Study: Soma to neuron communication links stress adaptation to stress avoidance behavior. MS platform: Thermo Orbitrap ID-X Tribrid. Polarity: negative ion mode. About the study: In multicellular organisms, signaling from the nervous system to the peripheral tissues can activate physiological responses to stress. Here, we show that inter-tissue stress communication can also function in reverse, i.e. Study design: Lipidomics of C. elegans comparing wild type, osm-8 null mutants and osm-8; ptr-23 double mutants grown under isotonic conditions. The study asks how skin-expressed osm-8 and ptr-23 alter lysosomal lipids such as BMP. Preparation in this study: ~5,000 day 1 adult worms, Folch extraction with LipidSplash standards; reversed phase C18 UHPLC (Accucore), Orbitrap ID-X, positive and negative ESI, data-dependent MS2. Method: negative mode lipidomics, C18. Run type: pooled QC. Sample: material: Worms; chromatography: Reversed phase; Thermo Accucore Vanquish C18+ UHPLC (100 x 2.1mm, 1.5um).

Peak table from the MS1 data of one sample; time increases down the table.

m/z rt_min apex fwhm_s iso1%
425.2904 15.93 5.4e4 41 -
559.3483 15.93 4.9e4 14 -
589.3225 15.93 4.8e4 37 -
817.6428 15.96 1.4e5 8 -
893.6729 15.96 8.7e4 6 -
339.1808 15.96 5.9e4 47 -
411.2019 15.96 4.9e4 15 -
802.5957 15.99 2.0e5 8 -
807.6146 15.99 9.1e4 8 -
910.6527 15.99 7.7e4 6 -
680.5103 15.99 6.6e4 11 -
365.2669 16.01 6.5e4 8 -
595.5415 16.01 5.0e4 8 -
274.1012 16.01 4.9e4 9 -
941.7056 16.01 4.8e4 8 -
711.6136 16.04 4.6e5 6 48
794.5694 16.04 4.1e5 8 55
680.5828 16.06 4.4e5 6 50
893.6947 16.06 3.7e5 8 57
683.5575 16.06 1.2e5 6 -
757.6200 16.06 8.9e4 14 60
753.5867 16.06 8.0e4 6 -
397.2592 16.06 6.1e4 12 -
397.2955 16.06 5.9e4 24 -
716.6009 16.09 2.1e5 6 -
416.2367 16.09 6.0e4 23 -
479.2494 16.09 4.8e4 12 -
563.2705 16.09 4.8e4 14 -
906.6656 16.11 3.5e5 8 66
830.6272 16.11 2.9e5 8 58
944.6116 16.11 2.4e5 6 73
930.6877 16.11 2.1e5 6 -
703.5642 16.11 1.8e5 6 -
713.5947 16.11 1.8e5 6 -
898.6218 16.11 1.7e5 6 -
625.5224 16.11 1.6e5 6 -
449.2387 16.11 1.2e5 38 -
1069.9044 16.11 1.1e5 6 -
876.6403 16.11 8.6e4 6 -
521.2599 16.11 6.9e4 43 -
481.2286 16.11 5.5e4 15 -
922.6525 16.14 2.0e5 9 64
814.5951 16.14 1.5e5 9 -
585.3282 16.14 1.3e5 14 -
813.6448 16.14 1.2e5 6 -
1432.1094 16.14 9.7e4 6 -
501.2337 16.14 8.0e4 85 -
577.2861 16.14 5.3e4 14 -
437.2388 16.14 5.0e4 29 -
796.5461 16.16 2.9e5 8 47
639.5200 16.16 2.9e5 14 39
943.6704 16.16 1.9e5 11 46
834.6211 16.16 1.5e5 9 -
503.2494 16.16 1.4e5 47 -
310.2022 16.16 1.0e5 84 -
505.2287 16.16 7.1e4 190 -
591.3018 16.16 5.9e4 43 -
575.3070 16.16 5.9e4 21 -
427.2696 16.16 5.7e4 24 -
727.5518 16.19 4.1e5 8 -
689.5357 16.19 4.0e5 9 -
836.5768 16.19 1.8e5 8 -
537.4885 16.19 1.3e5 8 -
507.2444 16.19 6.5e4 94 -
346.1583 16.19 6.1e4 27 -
507.3535 16.19 5.6e4 37 -
591.3381 16.19 5.3e4 20 -
573.3275 16.19 5.2e4 9 -
704.5100 16.21 4.2e5 8 52
677.4911 16.21 2.3e5 8 48
763.5506 16.21 2.2e5 8 -
687.5197 16.21 1.9e5 8 -
325.3110 16.21 6.4e4 27 -
301.2171 16.21 5.6e4 111 -
499.3273 16.21 5.0e4 8 -
782.5694 16.24 3.1e5 6 56
811.5931 16.24 1.7e5 6 -
898.6524 16.24 1.0e5 11 62
272.1219 16.24 8.3e4 206 -
355.1395 16.24 7.5e4 201 -
575.3433 16.24 7.0e4 21 -
453.2337 16.24 6.5e4 32 -
334.1587 16.24 6.2e4 157 -
325.1290 16.24 5.7e4 17 -
513.2700 16.24 4.7e4 17 -
852.5722 16.26 2.5e5 11 39
822.5619 16.26 1.4e5 12 -
533.2600 16.26 7.6e4 79 -
447.1867 16.26 5.9e4 58 -
816.6545 16.29 1.7e5 6 -
949.6845 16.29 1.4e5 6 -
766.5744 16.32 2.3e5 9 44
975.6982 16.32 1.3e5 8 58
335.1709 16.32 7.6e4 47 -
455.3373 16.32 5.7e4 21 -
829.5588 16.32 5.7e4 6 -
420.2315 16.32 5.2e4 37 -
448.2265 16.32 5.1e4 27 -
389.1448 16.32 4.7e4 14 -
1486.1576 16.34 4.0e5 6 96
842.6277 16.34 2.1e5 8 58
645.5577 16.34 1.5e5 6 -
805.5699 16.34 1.0e5 6 -
680.5830 16.34 7.8e4 8 -
413.3267 16.34 7.3e4 56 -
515.2494 16.34 6.1e4 21 -
300.1532 16.34 6.1e4 20 -
543.2809 16.34 5.9e4 11 -
481.2284 16.34 5.6e4 18 -
808.5848 16.37 3.9e5 8 66
491.4077 16.37 3.2e5 6 -
695.5822 16.37 1.7e5 6 -
441.2126 16.37 7.1e4 175 -
411.3111 16.37 6.9e4 97 -
383.2071 16.37 6.4e4 43 -
563.2706 16.37 6.4e4 21 -
589.2860 16.37 6.3e4 35 -
441.3217 16.37 5.9e4 20 -
325.2746 16.37 5.8e4 24 -
906.5803 16.37 5.4e4 9 -
473.2022 16.37 5.2e4 17 -
573.2912 16.37 5.1e4 15 -
367.1757 16.37 5.1e4 12 -
353.3057 16.37 4.8e4 40 -
1460.1419 16.39 3.7e5 6 97
759.6009 16.39 2.7e5 8 57
461.2388 16.39 2.1e5 84 -
289.9981 16.39 6.7e4 102 -
301.0927 16.39 6.2e4 14 -
519.3170 16.39 6.2e4 41 -
369.2278 16.39 5.1e4 47 -
1434.1266 16.42 2.6e5 6 103
942.6393 16.42 9.4e4 9 -
314.0098 16.42 6.3e4 55 -
445.2802 16.42 5.5e4 56 -
845.6740 16.44 2.8e5 9 49
844.6063 16.44 1.1e5 6 -
375.2384 16.44 6.5e4 23 -
914.6453 16.44 6.0e4 8 -
585.5097 16.47 2.3e5 6 -
981.7105 16.47 1.4e5 6 -
784.5849 16.47 1.1e5 6 -
365.2670 16.47 8.8e4 21 -
694.5986 16.47 7.4e4 9 -
828.6554 16.49 3.5e5 6 -
656.5833 16.49 1.8e5 6 -
689.5355 16.49 1.7e5 11 51
641.5469 16.52 2.5e5 8 53
323.1863 16.52 5.9e4 12 -
513.3065 16.52 4.8e4 20 -
420.2315 16.52 4.7e4 35 -
671.6028 16.54 3.5e5 8 -
1489.1395 16.54 2.1e5 6 -
383.1707 16.54 7.9e4 203 -
311.1134 16.54 7.7e4 52 -
578.5497 16.54 7.2e4 6 -
509.2599 16.54 7.1e4 70 -
545.2599 16.54 6.8e4 76 -
429.2853 16.54 6.7e4 72 -
499.2544 16.54 6.6e4 53 -
432.9531 16.54 6.2e4 18 -
402.2211 16.54 6.1e4 14 -
309.1342 16.54 5.2e4 21 -
858.6660 16.57 4.6e5 8 46
754.6183 16.57 3.4e5 9 57
702.5426 16.57 3.1e5 8 -
1480.1072 16.57 3.0e5 9 71
654.5675 16.57 2.8e5 6 -
729.5198 16.57 2.8e5 8 -
297.0469 16.57 2.2e5 6 -
700.5732 16.57 1.9e5 5 -
750.5861 16.57 1.5e5 9 -
696.5773 16.57 1.2e5 6 -
268.2361 16.57 9.9e4 88 -
485.2751 16.57 8.3e4 72 -
892.8322 16.57 7.7e4 6 -
471.2958 16.57 7.4e4 30 -
463.3276 16.57 6.8e4 107 -
479.2493 16.57 5.3e4 21 -
340.2933 16.57 5.3e4 50 -
565.2864 16.57 5.2e4 26 -
768.5905 16.59 4.1e5 8 66
731.6004 16.59 1.7e5 8 -
844.6460 16.59 1.5e5 11 -
533.2964 16.59 1.2e5 61 -
905.5198 16.59 8.7e4 8 -
531.3171 16.59 8.2e4 76 -
280.2362 16.59 8.0e4 14 -
848.6371 16.59 7.9e4 6 -
349.1864 16.59 6.3e4 140 -
385.1499 16.59 6.2e4 146 -
791.5541 16.62 2.1e5 14 45
515.2857 16.62 1.1e5 46 -
595.5415 16.62 8.2e4 44 -
353.1601 16.62 6.3e4 67 -
330.1637 16.62 6.1e4 73 -
531.2444 16.62 5.8e4 29 -
892.5643 16.65 9.5e4 11 -
435.2595 16.65 6.9e4 30 -
515.3221 16.65 6.6e4 44 -
863.6844 16.65 6.2e4 6 -
325.1291 16.65 6.0e4 30 -
814.6401 16.67 2.6e5 8 51
790.5473 16.67 2.3e5 6 -
800.6602 16.67 1.9e5 8 -
686.5937 16.67 1.8e5 6 -
732.5987 16.67 1.2e5 6 -
741.6238 16.67 8.2e4 11 -
521.2601 16.67 5.6e4 29 -
339.2536 16.67 5.4e4 56 -
927.6768 16.70 2.8e5 6 -
808.5851 16.70 2.0e5 6 -
716.6043 16.70 2.0e5 6 -
411.2021 16.70 6.7e4 38 -
591.3021 16.70 5.9e4 32 -
563.3071 16.70 5.9e4 61 -
385.2955 16.70 5.6e4 32 -
878.6984 16.72 3.5e5 14 35
890.6922 16.72 3.5e5 6 66
639.5202 16.72 2.5e5 11 36
743.6396 16.72 2.3e5 6 -
664.5881 16.72 2.1e5 8 47
626.5472 16.72 1.7e5 8 -
900.6688 16.72 8.7e4 6 -
746.5697 16.72 6.3e4 11 -
573.2913 16.72 5.7e4 24 -
907.7105 16.75 2.8e5 6 55
840.5723 16.75 2.0e5 6 -
347.1343 16.75 7.0e4 32 -
339.1444 16.75 6.8e4 78 -
549.2913 16.75 6.2e4 29 -
271.2276 16.75 6.0e4 32 -
274.1375 16.75 6.0e4 32 -
367.1757 16.75 5.5e4 27 -
341.1236 16.75 5.2e4 24 -
459.2959 16.75 4.8e4 23 -
371.1343 16.75 4.7e4 27 -
1490.1526 16.77 2.4e5 6 143
820.5330 16.77 1.5e5 9 -
940.6691 16.77 1.4e5 6 -
668.5104 16.77 1.1e5 8 -
399.2747 16.77 7.9e4 34 -
575.3433 16.77 7.1e4 29 -
295.2276 16.77 6.7e4 30 -
375.2383 16.77 6.7e4 24 -
413.2903 16.77 5.7e4 34 -
607.3333 16.77 5.7e4 12 -
395.3162 16.77 5.3e4 11 -
355.2485 16.77 5.1e4 23 -
346.1585 16.77 4.9e4 24 -
376.1690 16.77 4.8e4 24 -
467.3737 16.77 4.8e4 17 -
258.1061 16.77 4.8e4 26 -
798.6443 16.80 4.1e5 8 61
608.5614 16.80 2.9e5 8 -
703.5512 16.80 2.8e5 9 -
671.5571 16.80 2.5e5 6 -
1486.1549 16.80 2.4e5 6 79
834.6213 16.80 2.4e5 6 43
793.5702 16.80 1.4e5 11 54
371.2435 16.80 1.0e5 23 -
535.3120 16.80 7.7e4 76 -
272.1219 16.80 6.9e4 32 -
434.2108 16.80 6.9e4 78 -
391.2332 16.80 6.8e4 72 -
358.1947 16.80 6.2e4 27 -
295.1184 16.80 6.0e4 31 -
411.3475 16.80 6.0e4 30 -
369.2278 16.80 5.8e4 14 -
397.2955 16.80 5.3e4 40 -
423.3839 16.80 5.0e4 24 -
730.6088 16.82 2.8e5 8 -
773.6158 16.82 1.7e5 6 42
405.2125 16.82 1.4e5 75 -
1484.1395 16.82 1.4e5 9 102
730.5198 16.82 1.4e5 8 -
427.1968 16.82 8.3e4 32 -
487.2179 16.82 7.8e4 32 -
589.3225 16.82 7.6e4 18 -
529.2650 16.82 7.2e4 18 -
383.2069 16.82 5.2e4 26 -
874.6527 16.85 3.8e5 12 64
641.5177 16.85 3.4e5 6 -
848.6370 16.85 2.0e5 9 54
311.1862 16.85 1.5e5 76 -
493.2650 16.85 1.1e5 76 -
371.2798 16.85 9.0e4 30 -
801.6462 16.85 8.7e4 11 -
545.3329 16.85 7.3e4 20 -
561.2912 16.85 6.4e4 24 -
575.3069 16.85 6.3e4 32 -
383.2434 16.85 6.3e4 29 -
515.2495 16.85 6.2e4 32 -
297.2069 16.85 6.1e4 32 -
557.2962 16.85 5.7e4 15 -
605.3176 16.85 5.4e4 15 -
409.2953 16.85 5.4e4 14 -
340.2933 16.85 5.1e4 18 -
517.2285 16.85 4.8e4 12 -
561.3276 16.85 4.7e4 17 -
957.6866 16.87 2.9e5 11 60
796.5850 16.87 2.8e5 8 -
399.1656 16.87 6.8e4 35 -
487.2908 16.87 6.8e4 29 -
457.2076 16.87 6.5e4 32 -
425.2904 16.87 6.3e4 21 -
559.3120 16.87 6.2e4 26 -
545.2964 16.87 6.0e4 26 -
421.2438 16.87 5.8e4 23 -
297.0978 16.87 5.3e4 12 -
551.2706 16.87 5.3e4 26 -
311.1135 16.87 4.9e4 18 -
427.2697 16.87 4.9e4 20 -
551.5405 16.90 3.9e5 6 36
878.6591 16.90 1.2e5 8 68
912.6681 16.90 9.6e4 6 -
740.6401 16.90 9.4e4 6 -
289.9925 16.90 7.6e4 97 -
481.2286 16.90 4.9e4 27 -
746.5697 16.92 2.4e5 8 45
882.6580 16.92 1.7e5 8 67
782.6058 16.92 1.1e5 8 -
893.6671 16.95 3.2e5 6 -
972.6951 16.95 3.1e5 6 56
866.6477 16.95 2.3e5 6 52
694.5254 16.95 9.7e4 11 -
395.1917 16.95 8.2e4 79 -
299.2589 16.95 5.2e4 20 -
334.1587 16.95 5.0e4 18 -
798.5620 16.98 1.6e5 6 -
794.6080 16.98 9.7e4 6 -
339.1808 16.98 6.3e4 29 -
301.0926 16.98 5.9e4 21 -
685.5729 17.00 4.7e5 8 46
822.6006 17.00 4.0e5 6 54
838.5928 17.00 3.8e5 8 50
658.5541 17.00 1.8e5 6 -
613.5043 17.00 9.5e4 6 -
989.7129 17.00 9.0e4 6 -
583.5667 17.03 3.1e5 6 44
757.6184 17.03 2.7e5 6 -
682.5258 17.03 1.2e5 9 -
655.5068 17.03 1.2e5 8 54
537.3462 17.03 7.7e4 87 -
995.7265 17.05 1.1e5 8 70
798.6005 17.05 1.0e5 8 72
337.2359 17.05 6.2e4 27 -
714.6247 17.10 4.5e5 6 54
741.5674 17.10 1.2e5 9 -
717.5987 17.10 9.8e4 6 -
305.0229 17.10 6.2e4 12 -
854.5877 17.13 4.2e5 6 46
670.5987 17.13 3.0e5 6 36
768.5902 17.13 1.7e5 8 52
709.6173 17.13 1.1e5 6 -
299.0058 17.13 5.4e4 24 -
812.6593 17.15 4.6e5 6 45
824.5777 17.15 4.4e5 9 52
828.3913 17.15 4.2e5 6 38
866.3371 17.15 3.5e5 6 49
746.5695 17.15 2.6e5 5 -
1396.1696 17.18 3.7e5 8 105
847.6891 17.18 2.5e5 8 61
628.5431 17.18 1.4e5 8 -
281.1393 17.18 8.6e4 201 -
280.2361 17.18 7.1e4 64 -
369.1550 17.18 6.9e4 64 -
256.1997 17.18 6.7e4 66 -
710.5926 17.20 2.7e5 8 -
906.8474 17.20 2.7e5 8 63
709.6342 17.20 2.4e5 6 -
592.5659 17.20 2.0e5 6 -
665.5832 17.20 1.9e5 8 -
878.8166 17.20 1.6e5 9 87
750.6240 17.20 1.4e5 8 -
641.0901 17.20 1.3e5 32 -
772.5366 17.23 4.1e5 6 -
805.6164 17.23 4.1e5 6 45
698.5927 17.23 3.8e5 9 63
711.5894 17.23 3.3e5 6 -
796.6292 17.23 3.3e5 12 71
714.5872 17.23 2.5e5 8 -
682.5486 17.23 2.4e5 6 -
706.6093 17.23 2.3e5 8 -
900.6681 17.23 2.2e5 9 62
740.6035 17.23 2.2e5 8 64
752.6036 17.23 2.2e5 6 -
705.5669 17.23 2.1e5 12 -
622.5437 17.23 2.0e5 6 -
712.6083 17.23 1.8e5 8 -
786.6088 17.23 1.7e5 6 -
780.6348 17.23 1.5e5 6 -
862.6525 17.23 1.5e5 8 56
810.6459 17.23 1.3e5 8 -
780.5656 17.23 1.2e5 6 -
838.6760 17.23 1.1e5 8 -
638.5722 17.23 1.0e5 11 -
316.1481 17.23 6.2e4 63 -
254.2203 17.23 5.1e4 23 -
717.5665 17.26 4.6e5 11 -
